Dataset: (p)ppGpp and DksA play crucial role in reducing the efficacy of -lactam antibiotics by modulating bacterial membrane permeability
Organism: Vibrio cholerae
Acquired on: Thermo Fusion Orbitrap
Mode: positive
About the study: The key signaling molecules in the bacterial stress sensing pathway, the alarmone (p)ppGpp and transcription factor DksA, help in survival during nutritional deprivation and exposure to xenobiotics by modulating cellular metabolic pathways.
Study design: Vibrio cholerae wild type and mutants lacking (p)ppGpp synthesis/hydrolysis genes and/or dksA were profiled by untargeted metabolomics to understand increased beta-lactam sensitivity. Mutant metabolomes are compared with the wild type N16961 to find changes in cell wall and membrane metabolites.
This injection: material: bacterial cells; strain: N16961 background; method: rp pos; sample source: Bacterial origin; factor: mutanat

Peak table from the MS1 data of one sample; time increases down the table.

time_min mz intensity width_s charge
7.99 293.100 1.2e4 9 -
7.99 179.107 9.1e3 14 -
7.99 71.049 5.2e3 50 -
7.99 239.128 5.0e3 11 -
7.99 129.054 4.2e3 41 -
8.02 329.157 1.6e4 9 -
8.02 171.101 8.9e3 28 -
8.02 203.179 6.6e3 37 -
8.02 177.032 5.7e3 12 -
8.02 151.975 5.4e3 23 -
8.02 165.925 4.7e3 41 -
8.02 224.063 4.3e3 14 -
8.05 162.991 3.7e4 82 -
8.05 141.091 2.3e4 18 -
8.05 325.222 7.3e3 9 -
8.05 201.112 5.9e3 30 -
8.05 127.979 5.1e3 18 -
8.05 137.077 4.6e3 18 -
8.05 236.209 3.6e3 11 -
8.08 347.204 1.4e4 11 -
8.08 229.180 4.7e3 14 -
8.11 866.720 1.3e4 9 3
8.11 358.270 1.3e4 9 -
8.11 221.042 1.3e4 5 -
8.11 288.253 9.7e3 16 -
8.11 192.008 5.7e3 21 -
8.11 167.023 4.3e3 28 -
8.14 299.149 2.3e4 12 -
8.14 141.091 1.9e4 12 -
8.14 149.096 1.4e4 16 -
8.14 181.084 9.8e3 57 -
8.14 279.273 5.6e3 12 -
8.14 82.945 5.6e3 135 -
8.14 277.096 3.9e3 21 -
8.17 441.307 3.0e4 7 -
8.17 244.227 8.7e3 25 -
8.17 359.211 8.6e3 168 -
8.17 199.133 7.5e3 50 -
8.17 523.272 6.8e3 9 -
8.17 145.122 5.6e3 18 -
8.17 158.963 4.9e3 34 -
8.20 273.167 1.9e4 247 -
8.20 164.105 1.6e4 20 -
8.20 523.304 1.4e4 7 -
8.20 319.129 1.4e4 12 -
8.20 545.286 1.3e4 9 -
8.20 542.808 1.1e4 9 -
8.20 392.254 8.0e3 7 -
8.20 70.981 6.6e3 76 -
8.20 308.862 4.5e3 21 -
8.23 727.341 1.4e4 7 -
8.23 564.821 1.3e4 9 2
8.23 207.069 8.9e3 9 -
8.23 122.930 7.0e3 90 -
8.23 138.055 6.6e3 128 -
8.23 225.148 4.1e3 14 -
8.26 247.085 2.0e4 12 -
8.26 567.299 1.6e4 11 2
8.26 545.317 1.4e4 9 -
8.26 273.073 1.0e4 9 -
8.26 205.047 8.7e3 12 -
8.26 88.991 8.7e3 160 -
8.26 153.007 5.4e3 41 -
8.26 295.165 5.2e3 9 -
8.26 116.107 5.0e3 18 -
8.26 250.201 4.0e3 12 -
8.29 123.117 3.0e4 21 -
8.29 229.051 2.1e4 11 -
8.29 589.312 1.9e4 9 -
8.29 180.159 1.7e4 7 -
8.29 586.834 1.5e4 7 -
8.29 86.060 6.8e3 57 -
8.29 159.065 4.7e3 21 -
8.29 137.060 3.9e3 16 -
8.32 191.104 3.2e4 11 -
8.32 125.096 3.2e4 512 -
8.32 223.094 3.1e4 7 -
8.32 151.112 3.0e4 44 -
8.32 428.262 2.8e4 5 -
8.32 169.122 2.5e4 90 -
8.32 608.847 2.3e4 7 2
8.32 167.107 2.1e4 28 -
8.32 589.343 1.7e4 9 -
8.32 125.986 1.4e4 163 -
8.32 107.086 1.4e4 43 -
8.32 133.101 1.4e4 16 -
8.35 189.112 3.0e4 7 -
8.35 203.128 2.9e4 7 -
8.35 340.260 2.6e4 7 -
8.35 171.102 1.6e4 9 -
8.35 233.077 1.6e4 9 -
8.35 611.325 1.5e4 9 -
8.38 630.861 1.7e4 7 -
8.38 655.351 1.6e4 7 -
8.38 611.356 1.4e4 9 -
8.38 633.840 1.2e4 7 -
8.38 163.061 1.2e4 25 -
8.38 181.071 9.4e3 28 -
8.38 221.078 7.9e3 12 -
8.38 178.964 6.8e3 44 -
8.41 136.022 2.1e4 167 -
8.41 104.963 2.0e4 90 -
8.41 211.133 1.8e4 28 -
8.41 652.873 1.8e4 7 -
8.41 633.369 1.4e4 7 2
8.41 677.364 1.3e4 7 -
8.41 152.969 1.2e4 82 -
8.41 159.969 9.2e3 78 -
8.41 117.989 8.2e3 152 -
8.41 192.008 7.9e3 44 -
8.41 151.075 6.6e3 16 -
8.41 235.131 6.2e3 27 -
8.41 317.244 5.4e3 14 -
8.43 729.396 3.5e4 7 2
8.43 227.125 3.4e4 9 -
8.43 195.099 2.3e4 20 -
8.43 195.065 2.1e4 9 -
8.43 655.382 1.4e4 9 -
8.43 205.086 1.3e4 27 -
8.43 333.145 1.2e4 7 -
8.43 209.117 1.1e4 16 -
8.43 173.117 9.2e3 158 -
8.43 237.110 8.1e3 32 -
8.43 134.038 7.0e3 108 -
8.43 184.133 5.5e3 11 -
8.43 479.143 5.0e3 43 -
8.43 167.068 4.6e3 46 -
8.46 677.395 1.3e4 7 2
8.46 699.377 1.1e4 7 -
8.46 175.985 1.0e4 74 -
8.46 207.159 9.9e3 43 -
8.46 229.142 9.8e3 20 -
8.46 100.112 7.3e3 225 -
8.46 225.112 5.6e3 14 -
8.46 136.954 5.0e3 18 -
8.46 161.970 4.8e3 23 -
8.46 255.172 4.5e3 12 -
8.49 396.802 3.3e4 5 -
8.49 107.967 2.8e4 184 -
8.49 136.990 2.4e4 99 -
8.49 120.981 1.4e4 296 -
8.49 467.594 1.4e4 7 -
8.49 166.036 1.1e4 23 -
8.49 181.122 1.0e4 48 -
8.49 159.982 9.5e3 96 -
8.49 116.053 7.6e3 34 -
8.49 185.081 6.4e3 14 -
8.49 275.089 6.2e3 18 -
8.49 165.925 6.1e3 30 -
8.49 158.963 6.1e3 11 -
8.49 151.975 5.6e3 48 -
8.49 144.948 4.7e3 16 -
8.49 241.180 4.1e3 9 -
8.52 362.254 8.7e3 11 -
8.52 243.099 8.6e3 7 -
8.52 503.266 7.1e3 7 -
8.52 151.097 5.2e3 27 -
8.52 177.091 5.2e3 9 -
8.55 101.096 3.6e4 50 -
8.55 180.051 2.7e4 51 -
8.55 202.033 1.5e4 23 -
8.55 405.246 1.3e4 9 -
8.55 249.149 7.4e3 16 -
8.55 209.078 6.0e3 14 -
8.55 219.099 4.5e3 9 -
8.55 117.102 4.0e3 9 -
8.58 471.126 1.8e4 7 -
8.58 235.095 9.3e3 25 -
8.58 100.076 6.6e3 191 -
8.58 177.089 5.5e3 12 -
8.58 291.120 5.2e3 9 -
8.61 141.959 3.4e4 87 -
8.61 175.075 1.3e4 7 -
8.61 185.081 6.7e3 11 -
8.61 158.013 6.6e3 44 -
8.61 319.142 6.1e3 27 -
8.61 88.084 5.7e3 19 -
8.61 207.102 5.3e3 12 -
8.61 177.993 4.7e3 7 -
8.64 294.290 1.8e4 9 -
8.64 192.944 6.8e3 191 -
8.67 139.075 3.1e4 113 -
8.67 217.120 1.7e4 7 -
8.67 191.972 1.2e4 92 -
8.67 177.007 6.7e3 51 -
8.67 469.099 6.0e3 39 -
8.67 195.102 5.3e3 30 -
8.67 116.017 3.8e3 9 -
8.70 145.122 3.3e4 11 -
8.70 219.047 1.8e4 7 -
8.70 199.133 9.2e3 35 -
8.70 142.949 8.1e3 87 -
8.70 345.195 5.1e3 32 -
8.70 237.112 4.9e3 9 -
8.70 212.053 4.7e3 14 -
8.70 253.142 4.6e3 18 -
8.73 759.183 1.8e4 11 -
8.73 130.963 1.8e4 106 -
8.73 309.227 1.4e4 9 -
8.73 331.209 1.2e4 7 -
8.73 251.164 9.2e3 48 -
8.73 123.081 8.9e3 83 -
8.73 143.997 6.4e3 119 -
8.73 163.988 5.6e3 34 -
8.73 306.243 5.6e3 50 -
8.73 355.282 5.5e3 44 -
8.76 203.107 3.0e4 7 -
8.76 203.128 1.0e4 21 -
8.79 235.154 3.6e4 9 -
8.79 103.978 1.0e4 115 -
8.82 317.141 3.7e4 85 -
8.82 261.110 3.0e4 12 -
8.82 252.181 2.9e4 7 -
8.82 285.191 1.6e4 174 -
8.82 151.075 1.4e4 14 -
8.82 205.120 1.3e4 18 -
8.82 285.243 9.6e3 129 -
8.82 225.148 7.8e3 19 -
8.82 289.105 6.3e3 14 -
8.82 299.247 5.9e3 25 -
8.82 161.970 5.7e3 11 -
8.82 241.084 4.8e3 20 -
8.85 179.107 3.1e4 9 -
8.85 315.134 2.6e4 9 -
8.85 291.120 1.6e4 11 -
8.85 286.165 1.2e4 7 -
8.85 442.301 1.2e4 105 -
8.85 140.953 1.2e4 172 -
8.85 127.979 8.9e3 44 -
8.85 237.182 8.5e3 170 -
8.85 221.116 8.4e3 20 -
8.85 227.164 4.7e3 18 -
8.88 183.099 2.9e4 9 -
8.88 197.117 2.5e4 9 -
8.88 155.107 2.5e4 50 -
8.88 288.253 2.3e4 7 -
8.88 294.170 2.3e4 9 -
8.88 214.090 2.2e4 9 -
8.88 205.988 2.2e4 92 -
8.88 151.045 1.2e4 138 -
8.88 121.017 9.8e3 121 -
8.88 120.020 9.3e3 245 -
8.88 171.101 7.2e3 25 -
8.88 136.954 4.9e3 7 -
8.91 293.136 2.6e4 9 -
8.91 177.089 1.6e4 7 -
8.91 263.125 1.1e4 18 -
8.91 341.266 9.0e3 92 -
8.91 229.143 6.9e3 28 -
8.91 317.316 6.4e3 7 -
8.94 278.269 2.2e4 426 -
8.94 165.091 1.3e4 60 -
8.94 137.030 6.4e3 39 -
8.97 401.160 3.8e4 11 -
8.97 214.180 2.7e4 9 -
8.97 207.099 2.7e4 7 -
8.97 455.131 2.5e4 5 -
8.97 217.120 2.2e4 9 -
8.97 183.137 2.2e4 23 -
8.97 87.044 1.8e4 14 -
8.97 144.138 1.5e4 82 -
8.97 185.117 1.5e4 14 -
8.97 94.065 1.1e4 293 -
8.97 253.143 1.0e4 7 -
8.97 442.155 9.5e3 20 -
8.97 183.102 9.1e3 37 -
8.97 311.147 9.0e3 14 -
8.97 318.144 6.7e3 62 -
8.97 172.979 6.6e3 35 -
8.97 285.110 5.8e3 18 -
8.97 130.086 5.5e3 14 -
8.97 128.071 5.2e3 21 -
9.00 255.113 3.7e4 11 -
9.00 431.189 3.7e4 7 -
9.00 419.170 2.5e4 7 -
9.00 161.094 2.2e4 202 -
9.00 277.105 1.4e4 9 -
9.00 275.125 1.1e4 20 -
9.00 302.144 8.9e3 37 -
9.00 186.222 8.7e3 12 -
9.00 235.097 8.5e3 14 -
9.00 249.148 8.4e3 14 -
9.00 299.126 8.1e3 35 -
9.00 118.094 8.0e3 35 -
9.00 143.959 6.6e3 51 -
9.03 187.133 1.6e4 12 -
9.03 307.116 1.3e4 14 -
9.03 131.961 1.0e4 82 -
9.03 265.142 8.1e3 28 -
9.03 203.179 5.9e3 20 -
9.03 198.037 5.1e3 23 -
9.05 157.084 3.5e4 108 -
9.05 167.107 3.4e4 23 -
9.05 203.107 3.0e4 12 -
9.05 194.118 1.9e4 66 -
9.05 223.096 1.3e4 9 -
9.05 243.099 1.2e4 14 -
9.05 154.956 1.2e4 78 -
9.05 189.089 1.1e4 14 -
9.05 225.089 8.7e3 14 -
9.05 302.172 8.5e3 247 -
9.05 563.162 7.7e3 44 -
9.05 72.045 7.3e3 21 -
9.05 163.075 7.2e3 27 -
9.05 112.120 6.4e3 16 -
9.05 186.118 5.4e3 32 -
9.08 184.058 3.6e4 90 -
9.08 80.948 1.9e4 131 -
9.08 235.130 1.0e4 27 -
9.08 81.017 9.1e3 82 -
9.08 241.205 8.1e3 36 -
9.08 221.117 6.8e3 12 -
9.08 256.079 4.6e3 9 -
9.11 193.122 2.3e4 25 -
9.11 179.104 2.1e4 5 -
9.11 163.112 1.8e4 12 -
9.11 367.269 1.4e4 7 -
9.11 140.032 1.2e4 41 -
9.11 197.115 1.2e4 57 -
9.11 225.196 9.1e3 25 -
9.11 299.258 8.0e3 28 -
9.11 421.322 5.9e3 18 -
9.11 237.149 5.2e3 39 -
9.14 163.039 3.0e4 9 -
9.14 181.049 2.1e4 16 -
9.14 223.130 1.6e4 23 -
9.14 173.985 9.1e3 85 -
9.14 151.075 7.0e3 9 -
9.14 216.129 6.2e3 82 -
9.14 154.965 5.5e3 62 -
9.17 279.120 2.4e4 14 -
9.17 115.112 1.8e4 21 -
9.17 309.131 1.7e4 12 -
9.17 310.207 1.7e4 110 -
9.17 225.148 1.6e4 9 -
9.17 305.136 1.6e4 14 -
9.17 105.040 8.9e3 74 -
9.17 205.122 8.8e3 25 -
9.17 369.189 6.9e3 7 -
9.17 253.216 6.0e3 28 -
9.17 189.127 5.5e3 14 -
9.20 441.152 3.7e4 11 -
9.20 191.164 3.3e4 7 -
9.20 251.128 1.7e4 7 -
9.20 207.136 1.0e4 23 -
9.20 457.350 8.9e3 18 -
9.20 173.079 7.1e3 160 -
9.20 231.136 6.5e3 25 -
9.23 195.102 3.7e4 11 -
9.23 209.115 2.6e4 21 -
9.23 217.107 7.4e3 76 -
9.23 229.180 6.9e3 12 -
9.23 452.277 6.7e3 9 -
9.23 169.047 5.2e3 21 -
9.26 219.136 3.5e4 12 -
9.26 243.195 2.4e4 7 -
9.26 335.165 8.8e3 25 -
9.26 403.175 8.3e3 9 -
9.26 288.181 8.0e3 14 -
9.26 218.028 6.8e3 36 -
9.26 213.149 6.8e3 18 -
9.29 179.143 3.7e4 9 -
9.29 253.084 3.4e4 7 -
9.29 150.113 2.8e4 71 -
9.29 279.093 2.6e4 11 -
9.29 121.101 1.7e4 11 -
9.29 185.096 1.2e4 9 -
9.29 243.136 1.1e4 11 -
9.29 231.100 9.9e3 32 -
9.29 137.096 8.9e3 96 -
9.29 162.974 8.6e3 71 -
9.29 241.180 7.7e3 43 -
9.29 233.077 5.9e3 18 -
9.32 245.115 3.1e4 9 -
9.32 217.120 3.0e4 7 -
9.32 133.959 8.1e3 99 -
9.32 144.981 6.9e3 128 -
9.32 185.081 6.0e3 23 -
9.32 75.044 6.0e3 12 -
9.35 205.122 1.6e4 7 -
9.35 183.138 1.2e4 55 -
9.35 713.492 1.2e4 16 -
9.35 207.138 9.6e3 67 -
9.35 199.132 8.1e3 37 -
9.38 225.149 3.6e4 21 -
9.38 267.159 2.6e4 7 -
9.38 177.127 1.9e4 12 -
9.38 345.348 1.0e4 14 -
9.41 393.189 2.1e4 14 -
9.41 167.143 1.3e4 89 -
9.41 69.070 1.3e4 295 -
9.44 291.194 2.9e4 9 -
9.44 382.210 2.5e4 7 -
9.44 451.355 2.0e4 7 -
9.44 214.253 1.9e4 11 -
9.44 329.005 1.6e4 7 -
9.44 434.206 1.5e4 11 -
9.44 434.312 1.2e4 9 -
9.44 383.217 1.2e4 7 -
9.44 130.965 8.8e3 9 -
